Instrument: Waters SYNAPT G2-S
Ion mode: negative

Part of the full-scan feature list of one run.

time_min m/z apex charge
0.60 178.888 2.4e4 -
0.60 180.885 1.1e4 -
0.60 114.947 1.4e3 -
0.60 57.987 1.2e3 -
0.60 182.880 6.8e2 -
0.60 93.057 3.8e2 -
0.60 737.426 3.6e2 -
0.65 121.040 9.8e2 -
0.65 255.064 3.4e2 -
0.65 156.903 3.1e2 -
0.75 174.963 7.0e3 -
0.75 146.971 2.4e3 -
0.75 203.065 4.4e2 -
0.75 258.055 3.2e2 -
0.75 193.094 3.1e2 -
0.81 134.875 1.6e3 -
0.81 159.985 3.8e2 -
0.81 387.275 3.7e2 -
0.81 298.153 3.3e2 -
0.86 321.168 7.7e2 -
0.86 307.153 3.8e2 -
0.91 353.192 1.4e3 -
0.91 341.197 6.9e2 -
0.91 304.910 3.5e2 -
0.96 397.213 6.8e2 1
0.96 441.234 5.5e2 -
0.96 421.212 3.3e2 -
1.04 132.878 1.2e3 -
1.04 224.807 6.7e2 -
1.04 136.873 6.4e2 -
1.04 226.804 5.8e2 -
1.09 174.010 6.5e2 -
1.19 130.976 1.6e3 -
1.24 473.259 1.4e3 -
1.24 247.811 1.1e3 -
1.24 262.075 4.5e2 -
1.24 469.261 4.0e2 -
1.34 249.809 5.9e2 -
1.39 313.160 4.3e2 -
1.44 353.205 5.5e2 -
1.44 126.915 3.6e2 -
1.67 939.566 5.2e2 -
1.77 201.043 5.9e2 -
1.77 941.558 3.3e2 -
1.82 175.967 3.8e2 -
1.92 381.219 3.2e2 -
2.00 155.961 3.7e2 -
2.05 185.969 4.1e2 -
2.15 941.562 3.6e2 -
2.30 62.000 7.4e2 -
2.53 119.987 4.1e2 -
2.58 741.440 3.6e2 -
2.74 940.555 3.2e2 -
2.79 367.219 3.3e2 -
2.84 206.978 4.5e2 -
2.84 487.281 3.4e2 -
3.02 243.970 7.1e2 -
3.02 257.042 3.4e2 -
3.07 171.954 6.2e2 -
3.17 258.055 3.6e2 -
3.45 311.164 6.9e3 1
3.50 393.158 9.6e2 -
3.50 473.259 4.8e2 -
3.55 339.193 2.5e4 1
3.55 325.178 2.3e4 -
3.55 283.263 2.8e3 -
3.55 407.173 1.1e3 -
3.55 225.018 4.9e2 -
3.60 385.182 4.4e2 -
3.60 342.191 3.9e2 -
3.60 328.178 3.2e2 -
3.65 271.227 5.7e2 -
3.65 381.233 4.5e2 1
3.65 395.248 3.4e2 -
3.65 457.296 3.2e2 -
3.70 477.302 4.0e2 -
3.75 381.220 4.1e2 -
3.75 440.168 3.2e2 -
3.80 299.256 5.6e2 -
3.80 381.183 4.4e2 -
3.80 357.154 3.5e2 -
3.85 1063.552 9.5e2 -
3.93 502.291 9.8e2 -
3.93 408.175 3.8e2 -
4.03 505.310 4.6e2 -
4.08 412.177 6.0e2 -
4.08 515.302 4.5e2 -
4.08 283.189 3.1e2 -
4.13 491.318 4.9e2 1
4.23 313.162 5.6e2 -
4.23 788.912 4.7e2 -
4.23 741.440 3.6e2 -
4.23 384.149 3.5e2 -
4.28 284.266 6.5e2 -
4.28 382.167 4.0e2 -
4.28 245.986 3.6e2 -
4.28 207.074 3.5e2 -
4.33 381.179 3.4e2 -
4.41 168.997 1.4e3 -
4.46 179.079 3.3e2 -
4.46 397.318 3.3e2 -
4.46 440.169 3.2e2 -
4.51 962.565 3.9e2 1
4.51 950.592 3.8e2 -
4.66 341.198 8.1e2 -
4.72 839.415 3.8e2 -
4.72 267.144 3.4e2 -
4.77 473.263 3.6e2 -
4.89 939.562 1.0e3 -
4.89 315.176 3.2e2 -
5.05 966.577 5.1e2 -
5.10 1064.554 6.6e2 -
5.20 949.589 5.8e2 -
5.20 315.178 3.7e2 -
5.25 479.350 3.4e2 -
5.53 341.191 8.8e2 -
5.58 736.425 8.2e2 1
5.58 103.988 3.6e2 -
5.78 136.872 3.3e2 -
5.91 180.980 5.2e2 -
5.91 791.428 4.6e2 -
6.01 941.561 5.6e2 -
6.16 341.188 7.5e2 -
6.34 940.564 7.0e2 -
6.59 740.437 8.0e2 -
6.65 715.420 6.0e2 -
6.82 724.451 4.0e2 1
6.93 939.562 1.0e3 -
6.93 315.176 3.6e2 -
7.18 737.428 4.3e2 -
7.31 639.405 4.4e2 1
7.41 724.452 3.9e2 -
7.66 837.413 2.0e3 -
7.89 838.415 1.1e3 -
7.89 313.167 4.1e2 -
8.04 233.158 4.6e2 -
8.14 255.064 3.4e2 -
8.32 940.565 6.4e2 -
8.37 381.178 3.5e2 -
8.42 289.140 7.0e2 -
8.42 351.211 3.4e2 -
8.63 135.981 3.3e2 -
8.75 341.199 6.3e2 -
8.81 258.055 3.9e2 -
8.91 805.346 4.5e2 -
9.01 611.273 5.1e2 -
9.01 839.417 4.9e2 -
9.29 379.257 4.6e2 -
9.34 412.177 4.0e2 1
9.34 242.084 3.1e2 -
9.39 385.181 3.3e2 -
9.49 313.161 3.9e2 -
9.54 839.413 3.4e2 -
9.59 473.284 3.2e2 -
9.77 379.146 4.8e2 -
9.82 967.581 3.4e2 -
9.87 581.491 5.5e2 -
9.92 267.147 4.1e2 -
9.97 791.428 4.8e2 1
9.97 839.416 4.1e2 -
10.02 736.426 6.2e2 -
10.07 157.939 3.5e2 -
10.25 737.433 3.4e2 -
10.30 667.469 4.0e2 1
10.35 381.182 3.2e2 -
10.40 481.403 3.1e2 -
10.45 379.144 4.2e2 -
10.50 941.566 3.4e2 -
10.84 195.074 3.5e2 -
10.94 741.443 3.2e2 -
10.99 185.017 3.2e2 -
11.04 640.582 6.9e2 1
11.04 257.042 3.8e2 -
11.09 941.568 3.8e2 -
11.42 940.564 5.5e2 -
11.47 737.427 3.5e2 1
11.57 259.037 3.3e2 -
11.95 323.186 3.1e2 -
12.05 385.181 3.7e2 -
12.18 379.258 3.4e2 -
12.33 124.051 3.3e2 -
12.33 354.143 3.2e2 -
12.38 327.184 5.9e2 -
12.38 491.334 3.5e2 -
12.49 805.347 3.9e2 -
12.61 554.231 3.4e2 -
12.66 737.432 3.5e2 -
12.66 211.139 3.4e2 -
12.72 805.350 5.6e2 -
12.92 669.146 4.9e2 -
13.10 189.015 1.5e3 -
13.15 622.120 4.0e2 -
13.35 397.096 1.8e3 -
13.35 323.187 3.3e2 -
13.40 326.182 4.0e3 -
13.40 353.205 9.2e2 -
13.40 183.018 4.6e2 -
13.40 395.235 4.1e2 -
13.40 408.177 3.1e2 -
13.45 341.192 1.1e3 1
13.45 327.177 1.1e3 1
13.45 307.191 7.9e2 -
13.45 381.234 7.4e2 1
13.45 367.221 5.5e2 -
13.45 713.131 4.3e2 -
13.45 298.154 3.7e2 -
13.45 685.140 3.6e2 -
13.50 474.265 3.6e2 -
13.50 395.248 3.6e2 -
13.50 425.242 3.6e2 -
13.50 544.284 3.3e2 -
13.58 501.290 9.0e3 1
13.58 465.284 1.9e3 1
13.58 321.206 1.3e3 -
13.58 515.304 1.2e3 1
13.58 299.257 9.6e2 1
13.58 505.312 8.2e2 1
13.58 292.946 6.2e2 -
13.58 477.304 5.8e2 -
13.58 463.290 5.7e2 -
13.58 239.132 5.4e2 -
13.58 473.286 5.1e2 -
13.58 207.075 4.9e2 -
13.58 377.263 4.4e2 -
13.58 571.314 4.0e2 -
13.58 165.039 3.4e2 -
13.58 441.186 3.3e2 -
13.63 235.104 2.6e3 -
13.63 491.319 1.2e3 1
13.63 457.297 1.0e3 -
13.63 505.331 5.4e2 -
13.63 313.163 5.0e2 -
13.63 382.167 5.0e2 -
13.63 263.132 4.5e2 -
13.63 659.358 4.0e2 -
13.63 721.509 3.9e2 -
13.63 367.276 3.8e2 -
13.63 313.198 3.5e2 -
13.63 353.155 3.4e2 -
13.63 363.212 3.2e2 -
13.63 489.255 3.1e2 -
13.68 355.150 3.5e3 1
13.68 838.417 1.8e3 -
13.68 266.152 1.3e3 1
13.68 221.089 1.1e3 -
13.68 381.163 1.1e3 -
13.68 1063.553 9.4e2 1
13.68 491.335 9.4e2 -
13.68 621.117 7.6e2 -
13.68 253.219 6.3e2 -
13.68 353.207 6.3e2 -
13.68 577.131 6.0e2 -
13.68 425.348 5.9e2 -
13.68 379.146 5.9e2 -
13.68 385.182 5.8e2 -
13.68 613.358 5.0e2 -
13.68 397.320 4.9e2 -
13.68 421.211 4.7e2 -
13.68 398.099 4.7e2 -
13.68 249.119 4.7e2 -
13.68 741.441 3.8e2 -
13.68 295.177 3.8e2 -
13.68 325.161 3.7e2 -
13.68 966.584 3.7e2 -
13.68 669.414 3.5e2 -
13.68 383.305 3.5e2 -
13.68 335.183 3.4e2 -
13.68 792.433 3.4e2 -
13.73 281.248 1.5e3 1
13.73 255.235 1.5e3 -
13.73 473.262 9.3e2 -
13.73 279.162 7.4e2 -
13.73 187.105 7.2e2 -
13.73 479.352 7.0e2 1
13.73 533.358 6.4e2 1
13.73 369.292 6.4e2 -
13.73 381.182 5.1e2 -
13.73 395.304 5.1e2 -
13.73 411.370 5.0e2 -
13.73 612.356 4.2e2 -
13.73 100.938 4.0e2 -
13.73 471.311 4.0e2 -
13.73 821.567 3.9e2 -
13.73 315.250 3.5e2 -
13.73 792.438 3.4e2 -
13.73 631.455 3.4e2 -
13.73 369.165 3.3e2 -
13.73 561.458 3.2e2 -
13.73 942.565 3.2e2 -
13.78 283.264 3.5e3 1
13.78 695.499 2.0e3 1
13.78 658.356 9.0e2 -
13.78 383.342 8.8e2 1
13.78 788.914 7.7e2 -
13.78 453.376 6.0e2 -
13.78 519.345 5.6e2 1
13.78 381.221 4.9e2 -
13.78 495.418 4.0e2 -
13.78 411.334 4.0e2 -
13.78 569.303 3.6e2 -
13.78 387.102 3.5e2 -
13.78 443.285 3.4e2 -
13.78 295.153 3.4e2 -
13.78 552.470 3.4e2 -
13.78 726.430 3.4e2 -
13.78 349.233 3.3e2 -
13.78 269.176 3.3e2 -
13.78 293.210 3.2e2 -
13.78 686.384 3.2e2 -
13.83 383.179 5.9e3 1
13.83 837.414 3.0e3 -
13.83 723.526 1.6e3 -
13.83 297.150 1.6e3 -
13.83 640.584 1.1e3 -
13.83 337.199 8.3e2 -
13.83 667.132 7.2e2 1
13.83 839.418 6.3e2 -
13.83 683.377 5.8e2 -
13.83 807.566 5.8e2 -
13.83 730.387 5.5e2 1
13.83 745.509 5.0e2 -
13.83 439.362 4.7e2 -
13.83 409.297 4.3e2 -
13.83 749.479 4.1e2 1
13.83 639.441 3.8e2 -
13.83 492.339 3.8e2 -
13.83 237.113 3.7e2 -
13.83 616.314 3.5e2 -
13.83 355.314 3.2e2 -
13.88 709.513 1.7e3 1
13.88 726.573 1.6e3 1
13.88 772.430 7.4e2 1
13.88 481.404 6.1e2 1
13.88 716.547 5.9e2 -
13.88 598.470 5.8e2 1
13.88 740.439 5.7e2 -
13.88 840.501 4.5e2 -
13.88 794.552 4.1e2 -
13.88 485.116 3.8e2 -
13.88 638.532 3.7e2 -
13.93 737.540 1.9e3 1
13.93 627.415 7.9e2 1
13.93 791.430 6.9e2 -
13.93 692.492 5.3e2 -
13.93 684.382 4.8e2 -
13.93 724.454 4.6e2 -
13.93 467.390 4.5e2 -
13.93 485.325 4.4e2 -
13.93 213.061 4.2e2 -
13.93 461.274 3.4e2 -
13.93 291.078 3.4e2 -
13.98 653.457 7.2e2 -
13.98 367.349 4.7e2 -
13.98 499.340 4.4e2 -
13.98 527.287 4.0e2 -
13.98 84.950 3.3e2 -
14.06 789.552 6.1e2 1
14.06 763.554 4.0e2 -
14.06 565.487 3.6e2 -
14.06 493.438 3.6e2 -
14.11 637.548 6.1e3 1
14.11 639.407 1.2e3 1
14.11 627.520 1.0e3 1
14.11 641.587 6.4e2 -
14.11 789.564 4.5e2 -
14.11 423.405 4.0e2 -
14.11 293.138 3.2e2 -
14.16 740.588 1.5e3 1
14.16 681.485 1.4e3 1
14.16 289.085 1.0e3 1
14.16 691.490 9.7e2 -
14.16 730.561 5.7e2 -
14.16 612.275 4.5e2 -
14.16 249.035 3.7e2 -
14.16 115.000 3.3e2 -
14.16 702.550 3.2e2 -
14.21 305.079 1.6e3 -
14.21 724.530 9.3e2 -
14.21 381.102 6.7e2 -
14.21 808.568 5.0e2 -
14.21 348.946 3.6e2 -
14.21 295.183 3.4e2 -
14.21 712.558 3.3e2 -
14.26 714.573 9.8e2 -
14.26 381.363 5.0e2 -
14.26 704.547 4.5e2 -
14.26 782.552 4.5e2 -
14.26 582.477 3.4e2 -
14.31 667.471 1.3e3 1
14.31 288.073 1.0e3 -
14.31 693.486 4.8e2 -
14.31 697.503 4.0e2 -
14.36 379.087 7.9e2 -
14.36 576.120 7.8e2 -
14.36 601.489 4.1e2 -
14.36 517.363 4.1e2 -
14.36 841.503 3.9e2 1
14.36 367.277 3.3e2 -
14.36 653.542 3.1e2 -
14.42 581.493 1.4e3 1
